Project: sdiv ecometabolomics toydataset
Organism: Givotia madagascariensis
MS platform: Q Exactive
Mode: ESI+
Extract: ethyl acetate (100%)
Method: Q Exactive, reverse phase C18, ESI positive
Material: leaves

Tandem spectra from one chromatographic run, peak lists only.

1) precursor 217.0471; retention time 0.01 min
61.012(35)
61.997(4)
76.029(4)
79.022(29)
84.960(55)
102.971(5)
110.108(5)
117.137(4)
157.011(100)
174.985(34)
206.965(6)
217.047(35)

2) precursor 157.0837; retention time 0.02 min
53.940(5)
61.012(12)
63.999(4)
70.943(2)
79.022(100)
86.097(2)
97.008(2)
107.000(2)
116.006(8)
126.955(5)
133.950(3)
144.966(2)
157.084(33)

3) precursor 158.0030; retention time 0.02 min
60.987(2)
63.003(4)
78.998(24)
79.022(1)
84.960(2)
97.008(36)
106.992(53)
111.969(2)
116.006(2)
125.003(100)
158.003(2)

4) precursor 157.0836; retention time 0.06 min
53.940(7)
61.012(13)
63.999(3)
70.943(1)
78.998(1)
79.022(100)
116.006(7)
126.956(5)
133.950(2)
137.012(2)
144.966(4)
157.084(42)

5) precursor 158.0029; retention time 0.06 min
60.987(2)
63.003(3)
78.998(23)
79.022(1)
84.960(2)
97.008(34)
106.992(56)
111.969(2)
116.005(2)
125.003(100)
158.003(1)

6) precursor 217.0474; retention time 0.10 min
61.012(45)
79.022(31)
84.960(83)
156.975(25)
157.011(100)
174.985(65)
217.047(50)

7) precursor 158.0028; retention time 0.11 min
60.987(2)
63.003(3)
78.998(21)
79.022(1)
84.960(2)
97.008(35)
106.992(53)
111.969(2)
116.005(1)
125.003(100)
148.019(1)
158.003(2)

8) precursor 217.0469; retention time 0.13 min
61.012(45)
79.022(37)
84.961(69)
156.975(12)
157.011(100)
174.985(48)
193.980(7)
217.048(61)

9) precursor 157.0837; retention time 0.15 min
53.940(7)
61.012(17)
63.999(3)
70.943(2)
74.938(1)
78.998(1)
79.022(100)
86.005(2)
86.097(3)
97.008(3)
116.006(7)
126.956(6)
133.950(2)
137.012(3)
144.966(3)
151.961(1)
157.084(37)

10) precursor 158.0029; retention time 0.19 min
58.066(1)
60.987(2)
63.003(3)
78.998(22)
79.022(1)
84.961(1)
97.008(35)
106.992(54)
111.969(2)
116.006(2)
125.003(100)
158.003(1)

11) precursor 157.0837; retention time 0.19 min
53.940(6)
61.012(12)
63.999(3)
79.022(100)
84.960(1)
86.004(1)
86.097(2)
88.953(2)
97.008(2)
107.001(3)
115.965(2)
116.006(7)
126.956(5)
133.950(2)
137.012(2)
144.966(3)
151.961(2)
157.084(32)

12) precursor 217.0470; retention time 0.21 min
56.965(2)
61.011(18)
79.022(13)
82.113(2)
84.960(100)
102.970(3)
128.165(2)
156.974(4)
157.010(42)
160.960(3)
172.201(2)
174.985(19)
188.956(3)
193.978(5)
206.966(4)
217.046(25)

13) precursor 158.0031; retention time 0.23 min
58.066(1)
60.987(2)
63.003(3)
78.998(20)
79.022(1)
84.960(2)
97.008(37)
106.992(46)
111.969(2)
125.003(100)
148.018(1)
158.002(1)

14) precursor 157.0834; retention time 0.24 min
53.940(6)
61.012(12)
63.999(4)
79.022(100)
85.082(1)
86.097(2)
97.008(2)
107.000(1)
116.006(6)
126.956(4)
133.950(2)
137.012(2)
144.966(3)
151.961(2)
157.084(27)

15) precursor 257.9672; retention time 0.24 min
79.022(7)
101.950(54)
119.961(13)
134.956(44)
135.957(35)
150.951(26)
151.952(24)
152.967(16)
153.968(16)
168.962(8)
169.963(8)
178.946(8)
179.948(19)
179.964(9)
196.957(14)
197.958(27)
197.975(36)
215.985(12)
234.952(100)
234.989(8)
252.963(8)
257.967(19)

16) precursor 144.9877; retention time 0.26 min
55.935(2)
61.012(8)
62.019(100)
63.999(4)
70.959(4)
71.930(4)
72.938(5)
74.954(1)
79.022(59)
89.940(2)
90.948(4)
102.948(1)
105.981(1)
114.986(44)
115.981(2)
116.909(10)
116.981(1)
123.992(59)
134.920(56)
135.927(1)
137.943(2)

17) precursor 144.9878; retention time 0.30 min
61.011(8)
62.019(100)
63.999(4)
70.959(4)
71.930(4)
72.938(5)
79.022(57)
90.948(4)
100.076(2)
105.981(3)
114.986(49)
115.982(2)
116.909(11)
116.981(2)
123.992(61)
134.920(53)
137.944(2)

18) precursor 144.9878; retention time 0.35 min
55.935(2)
61.012(9)
62.019(100)
63.999(5)
70.959(5)
71.930(4)
72.938(6)
79.022(64)
90.948(4)
102.948(2)
105.981(3)
114.986(45)
115.982(2)
116.909(10)
123.992(65)
134.920(55)
137.944(2)

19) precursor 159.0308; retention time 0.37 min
61.012(2)
63.007(2)
63.999(5)
65.994(4)
79.022(100)
80.025(2)
81.018(97)
86.004(2)
87.002(1)
107.000(1)
107.998(3)
108.996(2)
116.006(5)
117.003(11)
118.002(9)
126.009(1)

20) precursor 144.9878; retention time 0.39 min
61.012(7)
62.019(100)
63.023(1)
63.998(4)
70.959(4)
71.930(4)
72.938(5)
79.022(59)
89.941(2)
90.948(5)
105.981(2)
114.986(46)
115.982(2)
116.909(10)
123.992(67)
134.920(56)

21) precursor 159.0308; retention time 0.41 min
61.012(2)
63.007(2)
63.999(4)
65.994(4)
79.022(100)
80.025(1)
81.018(96)
86.004(2)
87.002(1)
107.001(1)
107.998(2)
108.997(2)
116.005(5)
117.003(10)
118.002(7)
126.009(1)

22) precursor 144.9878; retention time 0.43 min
61.012(7)
62.019(100)
63.999(4)
70.958(4)
71.930(4)
72.938(5)
79.022(58)
89.941(2)
90.948(4)
105.981(3)
114.986(48)
115.982(2)
116.910(9)
123.992(64)
134.920(59)
137.944(2)

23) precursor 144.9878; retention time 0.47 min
61.012(8)
62.019(100)
63.999(4)
70.959(4)
71.930(3)
72.938(5)
79.022(60)
89.941(2)
90.948(4)
105.981(2)
114.986(46)
115.982(2)
116.909(11)
123.992(62)
134.920(52)

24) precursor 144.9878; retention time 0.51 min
55.935(1)
61.012(8)
62.019(100)
63.998(4)
70.959(4)
71.930(4)
72.938(4)
79.022(62)
90.948(4)
100.076(1)
105.982(2)
114.986(45)
116.909(11)
116.981(2)
123.992(64)
134.920(55)
135.928(2)

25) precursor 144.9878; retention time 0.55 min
61.012(9)
62.019(100)
63.023(2)
63.999(5)
70.959(5)
71.930(3)
72.938(5)
74.954(2)
79.022(62)
89.941(2)
90.948(4)
105.981(2)
114.986(49)
115.982(3)
116.909(8)
123.992(65)
134.920(57)
135.928(2)

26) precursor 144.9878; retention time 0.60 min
61.012(8)
62.019(100)
63.999(4)
70.959(4)
71.930(4)
72.938(6)
74.954(2)
79.022(57)
88.915(1)
89.940(2)
90.948(5)
102.948(1)
105.981(2)
114.986(44)
115.982(3)
116.909(9)
123.992(63)
134.920(52)

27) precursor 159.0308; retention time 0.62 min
61.012(2)
63.007(1)
63.999(5)
65.994(4)
79.022(100)
80.025(1)
81.018(96)
86.004(2)
87.002(2)
107.000(2)
107.998(3)
108.997(2)
116.006(6)
117.003(11)
118.002(8)
126.009(1)
127.007(2)

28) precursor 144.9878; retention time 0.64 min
55.935(2)
61.012(7)
62.019(100)
63.999(4)
70.959(5)
71.930(3)
72.938(5)
79.022(62)
89.941(2)
90.948(5)
100.076(2)
105.981(2)
114.986(44)
115.982(2)
116.909(10)
116.981(2)
123.992(63)
134.920(52)
135.929(2)

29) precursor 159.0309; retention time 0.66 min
61.011(2)
63.007(2)
63.999(4)
65.994(5)
79.022(100)
81.018(96)
86.004(2)
87.002(1)
95.009(1)
107.001(1)
107.998(4)
108.997(3)
116.006(6)
117.003(13)
118.002(9)

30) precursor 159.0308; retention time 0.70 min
61.012(2)
63.007(2)
63.999(4)
65.994(4)
76.999(1)
79.022(100)
80.025(2)
81.018(95)
86.004(2)
107.000(2)
107.998(4)
108.997(3)
109.993(1)
116.006(9)
117.003(18)
118.002(11)
125.011(1)
126.008(2)
127.007(2)

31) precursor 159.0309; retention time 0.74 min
55.935(3)
61.012(2)
63.007(2)
63.999(4)
65.994(4)
79.022(100)
80.025(1)
81.018(95)
86.004(4)
87.002(2)
88.001(1)
95.009(1)
107.000(3)
107.998(6)
108.996(3)
109.993(2)
116.006(10)
117.003(19)
118.002(12)
126.009(3)
127.007(1)
128.950(2)

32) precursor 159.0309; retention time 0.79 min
55.935(3)
61.012(3)
63.007(2)
63.999(4)
65.994(3)
79.022(100)
80.025(1)
81.018(94)
86.004(3)
87.002(3)
88.001(1)
107.000(3)
107.998(8)
108.997(5)
109.993(1)
116.006(12)
117.003(22)
118.002(13)
125.011(1)
126.008(2)
127.007(1)
128.951(2)

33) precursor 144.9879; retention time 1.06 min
61.012(9)
62.019(100)
62.930(2)
63.023(2)
63.999(3)
70.959(4)
71.930(4)
72.938(4)
79.022(60)
89.941(2)
90.948(5)
100.076(4)
105.982(2)
114.986(49)
115.982(3)
116.909(10)
121.966(11)
122.019(10)
123.992(61)
134.920(57)
135.929(2)
137.944(3)

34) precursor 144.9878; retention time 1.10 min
61.012(8)
62.019(100)
62.930(2)
63.999(5)
70.959(4)
71.930(3)
72.938(5)
79.022(62)
80.025(1)
89.941(2)
90.948(5)
100.076(4)
105.982(3)
114.986(51)
115.982(2)
116.910(9)
121.966(13)
122.019(16)
123.992(68)
134.920(53)
137.944(1)

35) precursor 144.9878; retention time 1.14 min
61.012(10)
62.019(100)
62.930(3)
63.999(5)
70.959(5)
71.930(3)
72.938(5)
79.022(63)
89.941(1)
90.948(5)
100.076(4)
105.981(2)
114.986(49)
115.982(1)
116.909(9)
121.966(13)
122.019(15)
123.992(70)
134.920(56)
137.944(2)

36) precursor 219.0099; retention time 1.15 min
61.012(15)
63.007(4)
79.022(5)
84.960(2)
86.097(1)
113.060(1)
140.996(3)
157.011(18)
158.954(2)
159.007(100)
176.980(2)
200.999(9)
219.010(35)

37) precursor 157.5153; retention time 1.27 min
61.012(2)
63.999(3)
76.999(5)
78.998(2)
79.022(49)
80.026(1)
86.004(13)
95.010(5)
97.008(2)
97.995(2)
106.993(5)
107.000(26)
108.995(1)
116.006(100)
125.003(4)
125.011(11)
146.007(1)

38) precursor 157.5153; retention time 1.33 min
56.966(1)
61.012(2)
63.999(2)
76.999(5)
78.998(2)
79.022(44)
80.025(2)
86.004(13)
95.010(5)
97.008(2)
97.995(2)
106.993(6)
107.001(28)
107.990(1)
108.995(2)
116.006(100)
125.003(6)
125.011(10)
146.007(1)

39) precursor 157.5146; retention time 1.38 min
56.966(1)
61.011(2)
63.998(2)
76.999(4)
78.998(2)
79.022(41)
80.025(1)
86.004(12)
95.009(4)
97.008(2)
97.995(2)
106.992(5)
107.000(26)
108.995(1)
116.005(100)
125.002(7)
125.010(10)
146.007(1)

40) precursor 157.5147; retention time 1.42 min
56.966(1)
61.011(1)
63.999(2)
76.999(4)
78.998(3)
79.022(40)
80.025(1)
86.004(11)
95.009(4)
97.008(2)
97.995(2)
106.992(6)
107.000(27)
108.995(1)
116.005(100)
125.002(7)
125.011(9)

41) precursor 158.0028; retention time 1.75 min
56.966(3)
60.987(1)
63.003(3)
70.981(1)
76.999(7)
78.998(17)
79.022(6)
80.025(3)
86.004(17)
95.009(5)
97.008(26)
97.995(2)
106.992(40)
107.000(34)
107.998(3)
108.996(4)
116.006(100)
117.003(13)
118.000(1)
125.003(72)
126.009(1)
158.003(1)

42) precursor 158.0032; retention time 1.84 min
56.966(3)
63.003(2)
70.981(2)
76.999(5)
78.998(17)
79.022(6)
80.025(2)
86.004(16)
87.002(1)
95.009(6)
97.008(26)
97.995(2)
106.992(39)
107.000(32)
107.990(1)
107.998(5)
108.995(5)
116.006(100)
117.003(15)
125.003(73)
146.007(1)
158.003(1)

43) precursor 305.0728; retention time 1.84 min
56.966(2)
153.022(2)
171.033(13)
183.034(2)
189.043(8)
197.049(2)
201.044(2)
209.048(11)
211.087(1)
227.009(1)
227.059(60)
245.069(100)
263.080(60)
263.904(1)
305.074(14)

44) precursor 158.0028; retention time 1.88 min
56.966(3)
60.987(2)
63.003(3)
70.981(2)
76.999(6)
78.998(20)
79.022(6)
80.025(3)
86.004(17)
95.009(4)
97.008(29)
97.995(2)
106.992(51)
107.000(35)
107.990(1)
107.998(4)
108.995(5)
116.005(100)
117.003(14)
125.003(85)
126.008(1)
146.007(1)

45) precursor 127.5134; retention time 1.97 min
56.966(8)
62.019(4)
67.993(4)
68.983(4)
76.999(29)
79.022(8)
82.014(3)
84.960(5)
85.964(3)
86.004(100)
86.956(4)
86.993(5)
95.009(32)
100.025(9)
105.004(7)
107.000(33)
107.990(3)
108.995(8)
116.005(90)
118.035(4)
120.002(3)
125.011(7)

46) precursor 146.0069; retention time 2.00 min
56.966(5)
70.981(2)
76.999(8)
79.022(4)
84.960(4)
86.004(19)
95.009(8)
97.995(2)
107.000(27)
107.990(1)
108.995(2)
116.005(100)
118.968(2)
122.020(2)
125.011(12)

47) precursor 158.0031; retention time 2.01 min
56.966(3)
60.987(2)
63.003(3)
70.981(2)
76.999(4)
78.998(21)
79.022(5)
80.025(2)
86.004(12)
95.009(3)
97.008(34)
97.995(1)
106.992(55)
107.000(21)
107.998(2)
108.995(3)
116.005(67)
117.003(10)
125.003(100)
148.018(1)
158.003(2)

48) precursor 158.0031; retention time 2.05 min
56.966(3)
60.987(2)
63.003(3)
70.981(2)
76.999(4)
78.998(28)
79.022(4)
80.025(2)
86.004(12)
95.009(5)
97.008(35)
97.995(2)
106.993(58)
107.000(21)
107.998(3)
108.996(3)
116.006(82)
117.003(9)
125.003(100)
126.009(1)
148.019(1)
158.002(2)

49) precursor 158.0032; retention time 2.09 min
56.966(3)
60.987(2)
63.003(4)
70.981(2)
76.999(4)
78.998(25)
79.022(4)
80.025(2)
86.004(10)
95.010(4)
97.008(36)
97.995(1)
106.992(56)
107.000(20)
107.998(3)
108.996(3)
116.006(63)
117.003(8)
125.003(100)
126.009(1)
148.019(1)
158.002(2)

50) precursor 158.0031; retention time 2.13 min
56.966(2)
60.987(2)
63.003(5)
70.981(2)
76.999(2)
78.998(25)
79.022(4)
80.025(2)
86.004(9)
95.010(3)
97.008(35)
97.995(2)
106.992(57)
107.000(15)
107.998(2)
108.996(2)
116.006(66)
117.003(10)
125.003(100)
126.009(1)
148.018(1)
158.003(1)

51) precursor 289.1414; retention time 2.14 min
56.966(1)
79.022(2)
84.960(1)
90.977(12)
103.063(1)
132.902(1)
133.101(1)
137.968(1)
185.049(1)
199.064(1)
211.063(1)
217.073(1)
220.935(3)
229.074(23)
247.084(14)
247.108(1)
265.903(1)
271.131(2)
271.168(1)
289.140(100)

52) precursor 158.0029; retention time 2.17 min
56.966(2)
60.987(2)
63.003(4)
70.981(2)
76.999(3)
78.998(24)
79.022(3)
80.025(2)
86.004(6)
95.009(2)
97.008(35)
97.995(1)
106.992(57)
107.000(15)
107.998(2)
108.996(2)
116.006(48)
117.003(9)
125.003(100)
126.009(1)
158.003(1)

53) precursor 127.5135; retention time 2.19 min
56.966(7)
62.019(4)
68.983(4)
76.999(28)
79.022(7)
82.015(4)
84.960(6)
85.964(3)
86.004(100)
86.957(3)
86.993(6)
95.009(33)
97.995(3)
100.025(9)
105.004(7)
107.000(31)
107.990(4)
108.995(6)
116.006(91)
118.035(4)
120.002(4)
125.011(8)

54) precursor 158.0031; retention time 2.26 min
56.966(2)
60.987(2)
63.003(4)
70.981(2)
76.999(2)
78.998(24)
79.022(3)
80.025(1)
86.004(7)
95.010(3)
97.008(36)
97.995(1)
106.992(59)
107.000(14)
107.998(2)
108.995(2)
116.006(44)
117.003(7)
125.003(100)
148.018(1)
152.997(1)
158.003(1)

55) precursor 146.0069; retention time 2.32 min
55.935(2)
56.966(8)
62.019(2)
70.981(4)
76.999(7)
79.022(5)
84.960(8)
86.004(23)
86.956(2)
88.992(2)
90.948(1)
95.009(7)
97.995(3)
107.000(30)
108.995(2)
116.006(100)
118.968(5)
121.966(2)
122.019(3)
123.023(2)
125.011(10)
128.019(1)

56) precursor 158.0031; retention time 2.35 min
56.966(3)
58.066(1)
60.987(2)
63.003(4)
70.981(3)
76.999(2)
78.998(25)
79.022(3)
86.004(6)
95.010(2)
97.008(36)
106.993(59)
107.000(12)
108.996(2)
116.006(34)
117.003(6)
125.003(100)
148.019(1)
158.003(1)

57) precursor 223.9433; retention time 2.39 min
56.966(1)
61.011(1)
79.022(3)
84.960(1)
119.001(10)
137.012(43)
146.996(9)
155.022(15)
165.007(100)
183.017(20)

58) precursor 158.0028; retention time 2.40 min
56.966(2)
60.987(2)
63.003(4)
70.981(3)
76.999(2)
78.998(27)
79.022(3)
86.004(5)
95.010(2)
97.008(36)
106.993(58)
107.001(7)
107.998(1)
108.996(2)
116.006(33)
117.003(5)
125.003(100)
148.019(1)
158.003(1)

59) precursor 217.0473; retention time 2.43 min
56.966(2)
61.012(27)
79.022(10)
84.960(2)
97.008(2)
139.000(4)
156.977(3)
157.011(100)
159.117(1)
163.039(2)
174.985(15)
175.028(1)
178.094(1)
199.004(3)
217.047(8)

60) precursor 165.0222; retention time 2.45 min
56.966(22)
70.981(22)
79.055(3)
84.961(35)
86.956(4)
86.965(2)
88.992(7)
95.050(4)
102.971(3)
119.002(3)
133.029(10)
134.979(31)
135.034(2)
135.044(7)
137.012(16)
137.049(3)
144.026(4)
148.995(2)
152.990(20)
155.023(5)
163.039(100)
165.022(3)

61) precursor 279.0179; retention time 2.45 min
56.966(17)
70.981(21)
84.961(100)
88.992(5)
102.971(9)
120.982(1)
149.024(1)
163.039(13)
209.012(5)
211.028(4)
223.028(7)
227.023(1)
229.039(1)
236.960(2)
241.039(3)
279.018(41)

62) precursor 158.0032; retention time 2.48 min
56.966(13)
60.987(2)
63.003(3)
70.981(17)
76.999(3)
78.998(22)
79.022(2)
86.004(6)
88.992(5)
95.009(2)
97.008(33)
106.992(55)
107.000(9)
107.998(1)
108.995(2)
116.005(32)
117.003(5)
125.003(100)
133.028(2)
135.020(2)
144.026(5)
158.003(2)

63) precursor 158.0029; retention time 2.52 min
56.966(6)
58.066(1)
60.987(2)
63.003(4)
70.981(9)
76.999(2)
78.998(26)
79.022(2)
80.025(1)
86.004(5)
88.992(3)
95.009(2)
97.008(36)
106.992(61)
107.000(8)
107.998(1)
108.995(2)
116.006(29)
117.003(5)
125.003(100)
144.026(3)
158.003(2)
